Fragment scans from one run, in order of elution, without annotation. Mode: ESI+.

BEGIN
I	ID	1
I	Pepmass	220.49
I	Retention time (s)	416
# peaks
174.072|10.0 175.034|11.5 176.017|12.6 176.958|9.7 178.066|12.6
191.998|12.5 193.029|9.5 202.052|100.0 203.056|96.8 204.036|11.4
END

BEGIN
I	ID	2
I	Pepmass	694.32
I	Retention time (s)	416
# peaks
571.376|7.3 648.172|7.1 650.255|17.1 658.189|19.7 659.213|22.7
663.407|10.4 675.598|8.1 676.234|100.0 677.102|16.5 684.945|7.6
END

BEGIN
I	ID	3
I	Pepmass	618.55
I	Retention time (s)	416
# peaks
539.118|6.3 555.594|9.1 556.258|7.6 574.352|16.0 575.257|7.7
582.228|24.8 583.071|20.1 600.039|100.0 600.605|24.1 601.153|60.6
END

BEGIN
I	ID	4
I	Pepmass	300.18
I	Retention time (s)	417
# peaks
238.128|7.2 240.120|61.6 254.110|15.0 255.047|6.5 256.047|34.1
264.155|17.8 268.041|8.0 281.221|8.6 282.004|100.0 283.025|25.2
END

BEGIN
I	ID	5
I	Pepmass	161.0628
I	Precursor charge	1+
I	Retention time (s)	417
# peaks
81.032|1.3 116.058|2.1 118.970|48.1 119.880|100.0 126.139|1.7
134.084|3.8 137.860|4.0 143.963|3.8 145.024|1.6 147.106|1.1
END

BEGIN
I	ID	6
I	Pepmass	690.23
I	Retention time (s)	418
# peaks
629.264|10.8 644.129|9.6 645.175|18.9 646.232|29.8 653.114|12.2
654.114|29.6 671.262|46.9 672.250|100.0 673.083|17.7 680.431|9.4
END

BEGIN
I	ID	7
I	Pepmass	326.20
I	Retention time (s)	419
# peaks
166.002|9.7 168.095|8.0 194.045|4.9 252.098|4.0 266.104|7.4
280.065|12.1 282.109|8.9 290.080|12.9 308.095|100.0 309.099|15.0
END

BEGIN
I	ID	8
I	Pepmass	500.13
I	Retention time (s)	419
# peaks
420.233|5.4 436.276|3.2 438.236|9.2 456.162|17.8 464.024|16.3
465.151|5.5 473.339|3.8 481.155|11.3 482.124|100.0 483.148|20.6
END

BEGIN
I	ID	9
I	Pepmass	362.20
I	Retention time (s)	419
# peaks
300.075|9.4 302.159|10.0 316.143|14.8 317.056|8.6 318.106|23.5
326.243|13.5 343.217|17.7 344.084|100.0 345.103|46.9 362.201|21.2
END

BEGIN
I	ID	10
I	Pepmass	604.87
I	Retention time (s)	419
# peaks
542.245|8.2 557.991|8.9 559.335|9.5 560.235|20.5 561.253|17.5
569.195|20.8 571.943|7.3 586.059|80.1 587.112|100.0 588.144|11.3
END

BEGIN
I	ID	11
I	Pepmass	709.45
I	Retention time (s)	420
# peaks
628.627|7.1 647.311|7.9 648.111|6.6 663.025|7.2 665.204|15.2
666.122|8.6 673.067|27.9 674.068|11.9 691.097|100.0 691.942|49.5
END

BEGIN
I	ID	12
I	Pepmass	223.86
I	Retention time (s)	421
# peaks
117.097|7.9 163.045|7.5 164.083|8.1 177.022|9.5 178.168|9.5
195.109|6.2 196.039|7.1 205.136|56.9 206.036|100.0 207.094|8.5
END

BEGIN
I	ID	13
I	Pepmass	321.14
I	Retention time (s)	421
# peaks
247.173|3.7 259.112|5.6 261.179|5.1 262.176|5.5 275.121|13.4
277.012|11.4 285.085|8.4 289.071|9.4 303.071|100.0 303.949|15.6
END

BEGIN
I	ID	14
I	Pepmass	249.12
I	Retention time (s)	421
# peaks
189.218|5.7 190.105|5.3 203.142|9.7 204.898|8.4 219.066|5.2
220.924|6.3 230.145|13.7 230.969|100.0 232.012|13.5 240.071|5.9
END

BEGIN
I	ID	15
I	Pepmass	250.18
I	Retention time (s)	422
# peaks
178.198|2.9 188.157|3.3 190.048|4.8 191.185|4.4 204.115|9.4
206.188|7.2 208.134|16.8 222.186|2.9 232.046|100.0 233.053|11.1
END

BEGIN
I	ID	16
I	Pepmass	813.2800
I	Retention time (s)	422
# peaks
593.953|17.2 748.936|18.7 751.261|22.2 769.180|28.3 777.035|36.8
781.807|22.0 794.756|64.0 795.278|100.0 796.193|20.4 804.151|30.0
END

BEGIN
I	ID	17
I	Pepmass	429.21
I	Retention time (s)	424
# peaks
369.280|10.0 383.019|15.2 384.113|13.9 385.173|22.0 386.275|10.4
393.112|21.8 394.171|8.1 410.339|10.8 411.088|100.0 412.123|38.7
END

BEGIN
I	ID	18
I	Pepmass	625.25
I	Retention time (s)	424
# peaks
525.262|6.8 563.201|11.5 565.367|7.9 579.179|7.1 581.278|23.3
582.366|6.7 588.942|12.0 606.193|16.5 607.001|100.0 608.006|32.7
END

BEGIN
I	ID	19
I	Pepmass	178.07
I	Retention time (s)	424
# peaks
83.960|55.6 87.910|48.0 116.090|16.3 122.010|14.0 132.016|16.4
136.021|72.1 149.947|54.5 159.984|100.0 160.942|45.4 168.818|30.5
END

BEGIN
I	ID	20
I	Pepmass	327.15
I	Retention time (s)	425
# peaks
265.064|9.6 267.108|5.6 281.098|17.4 281.946|6.0 283.068|11.6
291.103|14.3 295.259|4.7 309.065|100.0 310.071|23.7 318.085|6.2
END

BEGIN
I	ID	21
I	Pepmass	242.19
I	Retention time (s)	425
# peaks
165.090|5.1 182.093|9.7 189.158|4.9 196.236|7.6 200.112|32.2
206.106|3.5 207.179|17.4 214.065|4.2 224.077|100.0 225.104|10.5
END

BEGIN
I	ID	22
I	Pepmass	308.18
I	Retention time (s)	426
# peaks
222.089|7.3 246.167|6.8 248.195|11.1 262.167|14.3 263.149|8.4
264.125|17.6 272.095|10.6 289.110|6.8 290.142|100.0 291.060|36.5
END

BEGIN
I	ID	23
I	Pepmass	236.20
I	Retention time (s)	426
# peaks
142.062|41.1 163.992|6.5 176.087|8.8 178.067|8.2 190.146|19.6
192.131|10.2 194.056|8.8 204.089|5.9 218.078|100.0 218.942|6.7
END

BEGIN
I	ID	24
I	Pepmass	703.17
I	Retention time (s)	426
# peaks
410.850|9.7 539.253|10.5 623.399|16.7 627.359|12.2 658.260|17.1
659.373|30.4 666.950|33.5 684.293|70.9 685.177|100.0 686.102|17.9
END

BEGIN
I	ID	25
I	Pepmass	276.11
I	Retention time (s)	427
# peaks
176.025|7.6 214.179|7.8 230.120|17.4 231.106|5.3 232.086|12.5
240.124|6.2 248.182|9.6 257.078|6.7 258.108|100.0 259.116|17.3
END

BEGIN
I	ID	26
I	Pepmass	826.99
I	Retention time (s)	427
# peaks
612.553|14.3 717.607|16.1 746.004|15.5 773.089|14.5 782.258|18.8
783.225|34.2 790.088|18.9 808.189|100.0 809.048|86.2 809.687|13.5
END

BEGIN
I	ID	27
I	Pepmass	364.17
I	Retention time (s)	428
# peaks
303.206|6.0 304.139|7.9 318.043|15.8 319.274|6.6 320.096|14.3
328.161|8.0 329.037|6.0 345.185|22.0 346.132|100.0 347.062|28.9
END

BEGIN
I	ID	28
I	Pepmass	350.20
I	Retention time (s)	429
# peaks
276.169|9.0 286.197|6.6 288.144|7.8 290.149|8.2 304.124|19.2
305.199|7.1 306.135|17.6 314.070|11.6 332.144|100.0 333.072|33.1
END

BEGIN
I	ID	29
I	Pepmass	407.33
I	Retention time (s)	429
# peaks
345.150|6.4 346.275|4.8 347.135|6.9 361.171|9.4 362.134|14.6
363.087|16.9 371.134|10.7 372.067|7.4 389.062|100.0 390.128|44.1
END

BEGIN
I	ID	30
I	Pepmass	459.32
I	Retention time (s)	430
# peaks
397.187|6.8 398.207|8.3 413.131|15.8 414.159|11.0 415.153|17.5
416.153|10.8 423.111|16.5 424.099|11.7 441.043|100.0 442.099|66.5
END

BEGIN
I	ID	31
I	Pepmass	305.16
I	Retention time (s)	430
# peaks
206.071|9.4 246.109|6.7 259.057|13.3 260.080|13.2 261.023|21.4
262.065|21.1 269.082|7.5 286.108|21.7 287.060|100.0 288.078|28.1
END

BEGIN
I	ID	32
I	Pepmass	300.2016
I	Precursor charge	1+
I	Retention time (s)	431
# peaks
241.103|6.8 255.060|12.1 256.114|11.8 257.133|16.5 258.125|8.4
264.995|12.5 273.143|8.1 282.995|99.9 284.086|100.0 291.716|7.7
END

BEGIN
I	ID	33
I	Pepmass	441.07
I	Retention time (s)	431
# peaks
378.127|9.6 380.240|6.9 395.081|7.1 396.178|16.9 397.254|15.6
404.234|8.8 405.154|13.3 422.146|72.9 423.156|100.0 424.088|15.9
END

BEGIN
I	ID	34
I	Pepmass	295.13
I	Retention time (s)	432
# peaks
119.920|11.4 166.049|68.0 234.176|8.3 249.060|16.0 250.210|9.9
251.098|11.5 263.027|11.9 276.165|34.7 277.083|100.0 278.061|18.8
END

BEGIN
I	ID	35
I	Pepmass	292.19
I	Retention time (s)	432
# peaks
218.109|4.3 232.095|7.1 246.077|19.7 247.128|6.4 248.142|15.2
256.090|13.6 264.030|5.8 273.096|5.5 274.037|100.0 275.073|18.8
END

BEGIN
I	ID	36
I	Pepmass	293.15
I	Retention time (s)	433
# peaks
206.076|23.5 233.064|5.9 234.095|5.7 247.098|19.9 248.143|6.1
249.122|12.5 261.123|7.8 274.143|16.1 275.131|100.0 276.057|8.4
END

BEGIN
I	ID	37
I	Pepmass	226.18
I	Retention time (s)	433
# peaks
83.978|13.4 149.067|4.8 152.182|6.3 166.025|17.0 180.125|14.2
182.117|7.0 184.142|6.3 197.967|6.9 208.060|100.0 209.062|10.5
END

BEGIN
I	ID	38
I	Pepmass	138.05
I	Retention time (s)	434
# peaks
59.947|7.0 68.904|9.8 94.002|11.5 95.009|19.5 95.950|100.0
108.877|5.7 110.036|24.9 111.106|8.4 119.945|77.7 121.116|28.1
END

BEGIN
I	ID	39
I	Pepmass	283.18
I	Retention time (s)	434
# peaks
88.985|13.1 132.962|28.4 176.964|22.3 223.030|11.0 237.079|19.8
238.104|21.3 239.200|13.6 264.216|11.7 265.131|100.0 266.013|18.0
END

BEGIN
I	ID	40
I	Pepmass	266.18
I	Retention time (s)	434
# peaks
178.022|70.7 179.189|4.3 206.097|8.9 220.098|22.2 222.051|10.3
230.002|6.7 234.066|5.1 248.078|100.0 248.991|10.1 256.892|5.0
END

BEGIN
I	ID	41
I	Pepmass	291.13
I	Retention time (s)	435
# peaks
229.915|6.4 232.046|7.0 245.146|26.2 246.094|8.9 247.051|16.7
259.024|6.6 263.097|6.2 272.135|26.7 273.067|100.0 274.017|10.4
END

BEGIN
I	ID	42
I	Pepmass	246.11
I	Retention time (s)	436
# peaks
172.116|2.6 174.086|3.2 186.118|3.1 190.165|2.2 200.030|6.5
202.100|10.8 203.046|2.2 218.019|3.3 228.115|100.0 229.021|6.5
END

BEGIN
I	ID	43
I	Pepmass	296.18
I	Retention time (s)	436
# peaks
208.025|5.0 232.128|16.2 236.131|10.1 250.118|13.3 252.157|7.5
264.076|5.7 268.219|5.0 277.163|8.8 278.108|100.0 279.126|14.1
END

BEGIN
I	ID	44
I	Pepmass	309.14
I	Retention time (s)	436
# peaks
233.021|8.5 249.163|8.0 262.223|9.4 263.201|13.7 265.177|20.4
273.115|11.2 277.176|8.4 290.224|42.3 291.140|100.0 292.118|17.9
END

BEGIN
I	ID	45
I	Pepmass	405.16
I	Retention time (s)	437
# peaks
256.082|6.1 286.033|100.0 304.225|11.9 359.151|15.3 360.259|28.5
361.238|17.8 369.148|13.7 386.063|7.2 387.197|85.0 388.225|29.9
END

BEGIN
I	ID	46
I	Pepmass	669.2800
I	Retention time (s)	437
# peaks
607.138|9.0 609.398|8.7 623.993|8.3 625.279|20.7 633.144|21.9
650.207|8.9 651.122|100.0 651.975|27.1 653.214|6.7 659.996|9.5
END

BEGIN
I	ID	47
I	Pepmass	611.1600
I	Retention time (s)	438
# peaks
531.264|7.9 548.398|6.9 549.183|8.7 566.201|9.5 567.237|16.8
575.047|13.8 575.828|12.7 592.059|29.0 593.125|100.0 594.066|25.8
END

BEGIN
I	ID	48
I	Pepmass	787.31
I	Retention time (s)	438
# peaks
439.309|10.7 485.828|11.8 700.521|9.8 707.354|9.8 743.236|19.7
751.123|27.4 752.089|8.0 769.230|100.0 770.060|9.1 777.804|16.8
END

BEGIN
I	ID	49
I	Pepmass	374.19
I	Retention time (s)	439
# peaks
312.203|7.2 314.160|6.2 328.123|10.8 329.226|11.5 330.158|13.5
338.193|10.3 339.113|10.1 355.276|30.5 356.147|100.0 357.131|37.8
END

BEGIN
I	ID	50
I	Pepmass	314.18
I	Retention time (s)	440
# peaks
252.073|4.6 254.209|10.4 255.161|4.9 268.164|9.1 269.127|5.8
270.159|12.2 278.119|11.3 286.067|5.3 296.089|100.0 297.090|93.6
END

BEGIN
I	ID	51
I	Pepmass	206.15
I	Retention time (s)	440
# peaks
100.011|9.9 137.151|5.3 146.038|13.0 159.981|8.6 162.050|8.8
164.114|9.0 178.081|23.5 188.015|100.0 188.866|18.0 190.962|12.8
END

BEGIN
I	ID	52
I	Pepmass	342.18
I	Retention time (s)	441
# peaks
251.003|10.4 269.080|96.1 282.086|13.5 296.108|14.1 297.140|36.3
298.161|21.1 300.153|31.2 306.104|13.8 324.146|100.0 325.056|23.6
END

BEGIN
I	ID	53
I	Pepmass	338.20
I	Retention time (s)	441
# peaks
276.208|6.0 278.087|10.2 292.032|13.9 293.187|6.8 294.105|12.0
295.134|5.6 302.048|8.1 306.069|6.0 320.187|100.0 321.087|23.4
END

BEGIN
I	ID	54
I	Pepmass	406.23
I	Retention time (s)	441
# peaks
261.099|68.5 344.105|6.4 346.103|6.6 360.222|25.9 361.114|10.2
362.184|17.7 370.153|9.5 371.065|9.9 388.075|100.0 389.108|24.1
END

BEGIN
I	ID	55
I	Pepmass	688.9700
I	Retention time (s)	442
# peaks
609.098|9.0 626.153|9.0 644.096|18.9 645.329|19.8 652.172|19.0
652.789|14.7 670.050|100.0 671.132|96.1 672.302|16.8 680.117|9.2
END

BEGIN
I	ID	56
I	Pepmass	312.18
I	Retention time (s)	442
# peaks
232.103|4.7 234.179|4.9 248.070|4.1 250.086|26.8 252.257|7.9
266.139|9.1 268.192|10.2 276.150|17.6 294.097|100.0 295.066|9.2
END

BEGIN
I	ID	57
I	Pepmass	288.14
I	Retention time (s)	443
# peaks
228.097|5.9 234.109|8.3 237.951|3.2 242.121|5.7 243.005|3.2
244.088|6.4 252.082|100.0 269.150|5.2 270.095|51.0 271.017|6.7
END

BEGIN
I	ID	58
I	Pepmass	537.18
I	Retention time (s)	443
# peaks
457.338|5.0 475.051|6.8 491.126|6.4 493.126|13.9 501.150|14.3
502.104|6.4 518.183|18.3 519.070|100.0 520.144|21.8 528.288|5.4
END

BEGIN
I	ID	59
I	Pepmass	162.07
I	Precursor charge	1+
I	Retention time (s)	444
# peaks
118.887|37.3 119.862|100.0 133.964|4.0 136.924|2.2 137.969|3.3
143.968|1.7
END

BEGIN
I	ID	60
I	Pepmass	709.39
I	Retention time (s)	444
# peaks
629.388|12.6 647.199|25.3 665.418|13.7 673.193|20.4 687.141|13.1
691.093|100.0 691.605|15.3 692.315|40.9 699.797|13.0 700.553|16.2
END

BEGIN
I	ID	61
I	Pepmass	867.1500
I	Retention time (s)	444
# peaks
610.022|10.5 640.034|14.6 647.031|12.1 651.965|12.4 762.532|13.8
784.528|24.1 830.127|10.5 831.098|20.8 848.243|100.0 849.001|66.2
END

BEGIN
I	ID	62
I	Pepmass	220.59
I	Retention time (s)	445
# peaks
159.996|4.4 164.094|3.1 175.042|4.4 176.025|3.3 177.070|2.8
178.019|5.6 192.073|4.4 202.060|100.0 203.004|39.4 211.844|3.4
END

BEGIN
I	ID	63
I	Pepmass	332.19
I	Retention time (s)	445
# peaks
270.220|9.3 271.987|5.9 273.107|6.2 286.005|15.4 287.185|6.9
288.167|19.0 296.055|12.3 304.073|8.7 314.115|100.0 315.087|32.9
END

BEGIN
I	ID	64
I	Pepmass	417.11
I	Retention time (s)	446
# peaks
355.190|6.0 371.158|24.1 372.209|9.2 373.129|14.6 381.153|14.6
382.039|5.7 398.169|37.4 399.144|100.0 400.143|17.1 408.212|7.6
END

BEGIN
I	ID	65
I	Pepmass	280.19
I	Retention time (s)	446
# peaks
216.198|5.6 218.263|7.6 220.128|19.6 234.051|18.1 236.146|10.3
244.201|5.4 248.159|5.7 252.142|7.1 262.122|100.0 263.049|14.9
END

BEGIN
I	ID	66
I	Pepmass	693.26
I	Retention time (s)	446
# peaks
612.942|9.7 631.202|5.6 649.122|14.2 656.832|10.3 658.133|5.4
670.596|8.4 671.753|7.9 675.017|100.0 675.685|6.6 676.325|7.2
END

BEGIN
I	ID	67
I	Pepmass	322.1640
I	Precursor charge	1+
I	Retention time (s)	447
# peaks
248.184|4.1 260.162|9.6 262.266|4.9 276.217|24.4 278.091|14.2
286.136|12.5 290.202|5.3 294.076|8.0 304.095|100.0 305.073|17.7
END

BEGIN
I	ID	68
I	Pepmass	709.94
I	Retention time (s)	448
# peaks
646.102|9.5 647.265|23.9 664.368|8.7 665.218|16.8 666.122|29.8
672.999|16.1 673.867|13.8 691.185|94.4 692.144|100.0 693.205|11.6
END

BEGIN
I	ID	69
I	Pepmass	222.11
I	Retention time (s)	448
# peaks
147.981|12.7 149.956|5.7 176.050|13.5 178.071|14.8 180.010|5.7
190.083|5.6 194.140|12.5 203.083|90.9 204.087|100.0 204.982|7.6
END

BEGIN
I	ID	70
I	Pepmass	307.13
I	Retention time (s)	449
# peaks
245.149|26.2 246.106|7.8 260.199|11.5 261.074|16.6 262.095|11.2
263.152|14.3 271.203|7.2 288.220|36.7 289.106|100.0 290.135|13.5
END

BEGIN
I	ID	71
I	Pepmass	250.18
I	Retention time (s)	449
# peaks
189.029|3.8 190.153|5.5 192.106|5.3 204.111|15.6 205.039|3.2
206.152|7.8 214.176|5.9 232.059|100.0 233.097|17.9 240.848|5.0
END

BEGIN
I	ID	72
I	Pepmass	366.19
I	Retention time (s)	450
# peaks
306.114|6.8 320.145|13.7 321.136|7.4 322.130|16.2 330.143|17.1
334.190|5.7 347.117|20.3 348.100|100.0 349.076|29.7 366.194|8.5
END

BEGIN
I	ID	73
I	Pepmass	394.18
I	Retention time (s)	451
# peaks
332.099|11.3 334.142|5.6 348.102|13.5 349.153|7.2 350.071|12.8
358.146|11.7 359.181|5.6 362.018|6.1 376.055|100.0 377.060|26.7
END

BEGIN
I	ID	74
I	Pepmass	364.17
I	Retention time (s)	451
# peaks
302.142|7.6 318.195|22.9 319.261|13.8 320.176|15.1 328.089|10.7
329.094|8.4 332.196|7.2 345.172|16.3 346.148|100.0 347.039|33.8
END

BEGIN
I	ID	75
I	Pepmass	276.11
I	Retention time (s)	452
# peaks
215.917|8.2 230.065|19.3 231.141|8.9 232.081|12.5 240.024|13.2
248.052|7.3 257.149|10.0 258.098|100.0 259.030|18.9 267.166|6.8
END

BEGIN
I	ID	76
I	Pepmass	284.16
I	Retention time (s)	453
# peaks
169.954|5.1 222.145|4.0 224.092|8.4 238.108|6.0 240.100|13.9
248.126|11.5 256.135|4.4 266.077|100.0 267.016|4.7 274.995|3.4
END

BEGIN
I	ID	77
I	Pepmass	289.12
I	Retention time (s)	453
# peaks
203.031|5.7 229.050|7.5 243.124|11.1 244.170|6.2 245.100|46.5
252.948|4.3 257.108|3.3 270.133|31.3 271.098|100.0 272.083|10.2
END

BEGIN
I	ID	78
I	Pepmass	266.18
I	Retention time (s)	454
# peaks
178.078|100.0 204.067|4.5 206.015|8.3 206.961|6.0 220.086|15.0
222.070|9.4 230.184|6.2 233.995|7.6 248.098|77.6 248.926|8.9
END

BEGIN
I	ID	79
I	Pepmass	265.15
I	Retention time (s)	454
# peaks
148.991|8.2 203.229|7.4 219.152|11.9 220.073|3.5 221.196|8.1
229.188|6.1 233.062|5.4 247.042|100.0 248.083|10.7 255.748|3.8
END

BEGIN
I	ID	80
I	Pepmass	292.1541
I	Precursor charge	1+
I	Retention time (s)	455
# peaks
230.064|7.9 232.055|8.7 233.037|8.0 246.105|22.5 247.160|9.6
248.092|14.7 256.163|10.0 273.217|10.5 274.152|100.0 275.111|19.0
END

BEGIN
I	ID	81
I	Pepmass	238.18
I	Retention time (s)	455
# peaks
178.161|9.6 192.011|12.3 194.175|11.2 196.124|4.6 202.132|5.2
205.996|4.8 209.963|5.5 220.038|100.0 221.053|10.5 223.017|3.7
END

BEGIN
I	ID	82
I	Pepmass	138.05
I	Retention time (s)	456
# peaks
54.986|9.0 56.041|1.7 82.070|16.9 83.929|5.5 95.898|100.0
96.954|21.4 109.943|21.0 120.019|93.6 120.975|35.1 123.029|12.5
END

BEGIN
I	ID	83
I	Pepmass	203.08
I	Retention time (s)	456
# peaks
85.946|1.1 110.929|1.3 156.974|100.0 159.088|1.3 160.951|2.4
175.060|19.7 184.887|73.7 186.147|4.3 193.900|1.0
END

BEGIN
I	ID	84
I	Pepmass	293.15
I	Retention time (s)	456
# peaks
177.124|4.5 232.147|4.4 233.091|4.5 246.137|5.8 247.115|8.2
249.087|8.0 257.103|4.4 274.191|21.9 275.144|100.0 276.124|9.4
END

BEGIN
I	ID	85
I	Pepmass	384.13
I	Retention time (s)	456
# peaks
322.004|7.3 324.036|6.9 338.133|10.9 339.070|6.0 340.252|11.0
348.174|13.7 349.199|4.7 356.240|4.4 366.156|100.0 366.978|21.1
END

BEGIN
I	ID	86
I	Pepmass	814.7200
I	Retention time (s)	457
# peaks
595.873|10.4 600.180|10.5 720.104|11.1 734.706|9.6 752.478|12.9
767.968|11.6 770.353|30.0 782.172|11.8 796.211|100.0 797.253|45.2
END

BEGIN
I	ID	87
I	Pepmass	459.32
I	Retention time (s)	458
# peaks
397.190|7.8 398.238|11.1 413.118|9.4 414.158|9.1 415.175|19.7
416.175|11.2 423.082|19.6 424.115|9.4 441.015|100.0 442.170|52.0
END

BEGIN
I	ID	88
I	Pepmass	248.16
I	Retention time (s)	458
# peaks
176.120|6.2 188.064|7.7 198.118|6.7 202.153|18.5 203.092|4.7
204.027|11.6 206.120|8.2 220.136|9.4 230.064|100.0 231.016|15.1
END

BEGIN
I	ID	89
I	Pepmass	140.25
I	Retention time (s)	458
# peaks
60.057|7.0 72.079|16.7 82.871|16.4 94.924|16.6 95.948|11.8
97.917|78.4 111.977|64.9 113.050|57.0 121.894|100.0 123.003|55.9
END

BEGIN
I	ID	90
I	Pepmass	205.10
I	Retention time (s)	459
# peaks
144.040|6.8 149.035|8.2 159.055|59.3 160.048|7.9 160.944|13.6
162.170|9.5 163.123|17.0 177.156|18.7 187.003|100.0 188.059|24.9
END

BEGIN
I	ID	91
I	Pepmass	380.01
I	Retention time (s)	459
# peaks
274.966|6.5 275.951|5.0 289.903|7.2 317.968|11.6 334.086|9.7
335.155|3.9 336.128|6.7 361.103|13.1 362.011|100.0 363.029|4.8
END

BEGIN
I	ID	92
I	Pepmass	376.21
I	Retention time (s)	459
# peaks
314.172|9.7 316.213|13.4 317.180|7.0 330.108|14.6 331.140|7.1
332.118|15.8 340.125|10.6 340.993|8.4 358.091|100.0 359.066|42.8
END

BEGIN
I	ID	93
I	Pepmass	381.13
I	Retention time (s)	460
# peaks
291.138|3.6 319.122|9.8 321.255|4.2 335.194|8.7 337.100|10.8
345.087|10.3 353.260|3.1 362.226|7.4 363.069|100.0 364.121|8.8
END

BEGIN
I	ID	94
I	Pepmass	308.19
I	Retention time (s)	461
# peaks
246.146|7.1 248.082|6.4 262.146|13.7 263.111|8.3 264.163|28.8
272.014|8.2 280.207|6.9 289.215|7.4 290.168|100.0 291.054|30.8
END

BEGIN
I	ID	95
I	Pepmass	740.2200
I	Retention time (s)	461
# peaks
657.967|19.8 678.195|20.2 695.285|14.5 696.079|28.3 704.071|15.6
713.373|18.5 720.947|28.1 721.700|27.5 722.296|100.0 723.156|34.0
END

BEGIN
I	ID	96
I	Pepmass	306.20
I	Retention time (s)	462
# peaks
244.201|7.8 246.140|5.9 260.199|21.0 260.990|6.6 262.130|12.3
270.142|9.4 287.239|5.9 288.093|100.0 289.247|27.8 297.042|6.4
END

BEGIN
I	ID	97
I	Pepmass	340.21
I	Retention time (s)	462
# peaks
264.129|39.2 280.149|6.7 281.198|4.7 282.116|52.2 294.123|12.5
296.121|13.2 304.049|15.8 308.053|9.0 322.171|100.0 323.018|23.8
END

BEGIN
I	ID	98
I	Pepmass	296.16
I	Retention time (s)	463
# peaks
162.103|100.0 234.058|6.3 236.150|14.3 250.093|12.8 252.140|7.1
260.147|7.1 264.139|5.7 277.149|19.8 278.070|86.5 279.094|12.9
END

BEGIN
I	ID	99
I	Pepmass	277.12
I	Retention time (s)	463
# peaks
188.012|70.2 231.072|32.6 233.157|7.6 235.115|11.4 245.000|5.8
247.084|17.5 249.036|10.1 258.144|12.8 259.055|100.0 260.080|13.7
END

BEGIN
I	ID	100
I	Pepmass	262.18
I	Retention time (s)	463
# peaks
146.067|19.0 161.051|17.3 162.123|13.6 202.223|12.1 216.061|27.1
217.108|9.9 218.059|13.9 219.981|14.8 244.003|100.0 245.061|27.6
END

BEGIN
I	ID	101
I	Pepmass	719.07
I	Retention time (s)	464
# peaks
655.141|10.4 656.088|9.8 657.013|13.4 660.613|8.0 675.274|13.9
683.168|10.2 696.400|8.6 700.253|63.9 701.188|100.0 709.558|17.9
END

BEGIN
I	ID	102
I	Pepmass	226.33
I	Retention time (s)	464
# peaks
97.938|9.2 152.097|4.3 166.057|11.8 180.036|13.5 184.033|6.5
194.007|8.4 198.103|6.0 208.045|100.0 209.101|11.7 217.797|3.8
END

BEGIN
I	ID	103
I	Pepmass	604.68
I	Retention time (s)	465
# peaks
542.155|8.6 560.013|10.2 561.157|14.4 568.154|12.1 569.218|8.2
572.337|6.2 586.188|100.0 587.173|59.2 588.176|6.6 596.342|6.8
END

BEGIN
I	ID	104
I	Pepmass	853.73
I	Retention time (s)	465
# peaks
603.479|9.9 667.483|8.1 698.272|9.6 747.350|9.3 791.305|31.3
809.214|9.0 816.636|14.0 835.067|100.0 835.607|23.0 836.246|18.1
END

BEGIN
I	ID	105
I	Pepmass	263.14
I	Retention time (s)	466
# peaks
115.939|15.0 203.218|8.2 217.058|13.9 218.111|6.9 219.047|18.0
230.948|7.1 235.129|9.2 244.110|12.2 245.079|100.0 246.043|15.5
END

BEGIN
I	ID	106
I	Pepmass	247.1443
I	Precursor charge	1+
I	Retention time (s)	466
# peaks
188.086|2.4 201.180|7.5 202.131|4.0 203.098|13.0 204.047|2.8
205.102|2.8 218.225|2.7 219.086|7.9 229.108|100.0 230.066|9.9
END

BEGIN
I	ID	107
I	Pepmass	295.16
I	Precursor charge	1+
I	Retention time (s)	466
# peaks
162.001|18.3 165.980|7.9 249.164|17.4 250.054|11.6 251.083|17.9
263.058|10.2 267.111|8.2 276.191|31.5 277.068|100.0 278.156|23.3
END

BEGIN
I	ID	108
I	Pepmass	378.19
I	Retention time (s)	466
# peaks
316.100|8.6 318.176|7.0 332.134|14.9 333.162|10.7 334.155|21.1
342.036|10.2 343.032|7.8 359.139|36.0 360.206|100.0 361.098|45.7
END

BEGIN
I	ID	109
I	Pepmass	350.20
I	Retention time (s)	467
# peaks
288.126|6.7 290.139|9.6 304.186|15.4 305.187|7.9 306.169|16.9
314.144|9.6 322.132|5.8 331.110|9.2 332.185|100.0 333.134|34.6
END

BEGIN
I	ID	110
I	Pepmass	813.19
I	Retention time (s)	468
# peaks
534.436|9.5 610.677|9.9 653.243|12.8 725.432|7.5 768.957|18.2
776.723|10.5 777.379|10.0 781.734|9.6 794.442|10.7 795.217|100.0
END

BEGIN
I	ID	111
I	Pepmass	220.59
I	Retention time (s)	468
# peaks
160.029|11.8 164.015|7.1 174.070|10.8 176.086|8.9 177.054|7.7
178.085|9.8 192.069|16.9 192.988|10.2 202.101|100.0 203.039|64.0
END

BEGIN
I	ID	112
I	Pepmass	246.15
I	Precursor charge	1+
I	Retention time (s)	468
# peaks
185.977|7.1 187.149|6.4 200.050|14.4 202.124|14.7 204.142|6.7
214.043|5.4 215.059|6.3 218.158|16.2 228.046|100.0 228.987|8.7
END

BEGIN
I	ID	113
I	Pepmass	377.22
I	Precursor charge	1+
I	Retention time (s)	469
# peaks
314.191|34.8 315.185|18.3 330.225|11.2 331.093|14.2 332.184|16.5
333.131|12.1 341.165|13.7 358.242|97.4 359.171|100.0 360.182|44.2
END

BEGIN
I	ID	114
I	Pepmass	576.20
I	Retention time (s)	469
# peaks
514.189|5.7 530.252|7.0 531.248|5.9 532.227|11.7 540.142|11.8
544.138|5.8 557.136|27.3 558.200|100.0 559.154|33.7 567.187|8.0
END

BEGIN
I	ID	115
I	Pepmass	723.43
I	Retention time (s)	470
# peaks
617.113|5.3 643.093|8.9 661.117|11.3 669.336|4.9 677.119|10.3
679.272|29.9 680.201|5.5 687.100|18.0 705.110|100.0 706.323|20.5
END

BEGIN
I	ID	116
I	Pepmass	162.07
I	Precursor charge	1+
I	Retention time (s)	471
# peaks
118.903|39.1 119.897|100.0 136.929|2.2 137.907|6.0 144.021|2.6
END

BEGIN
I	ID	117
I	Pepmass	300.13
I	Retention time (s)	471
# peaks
154.984|10.9 240.120|9.2 254.170|100.0 255.069|16.5 256.118|20.8
264.174|11.2 281.049|27.4 282.119|91.4 283.048|20.1 300.128|57.4
END

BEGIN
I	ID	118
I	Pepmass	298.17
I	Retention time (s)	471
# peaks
196.143|7.8 236.183|7.6 238.032|5.8 252.075|12.3 254.068|14.1
262.077|10.8 265.971|6.5 279.173|6.9 280.039|100.0 281.024|10.1
END

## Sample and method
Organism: Ircinia campana
Acquired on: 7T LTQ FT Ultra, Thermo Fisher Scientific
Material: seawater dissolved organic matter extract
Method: reverse phase LC, positive ESI, FT-ICR
Setting: near-shore hard bottom reef
Treatment: inhalant reef water
Dataset: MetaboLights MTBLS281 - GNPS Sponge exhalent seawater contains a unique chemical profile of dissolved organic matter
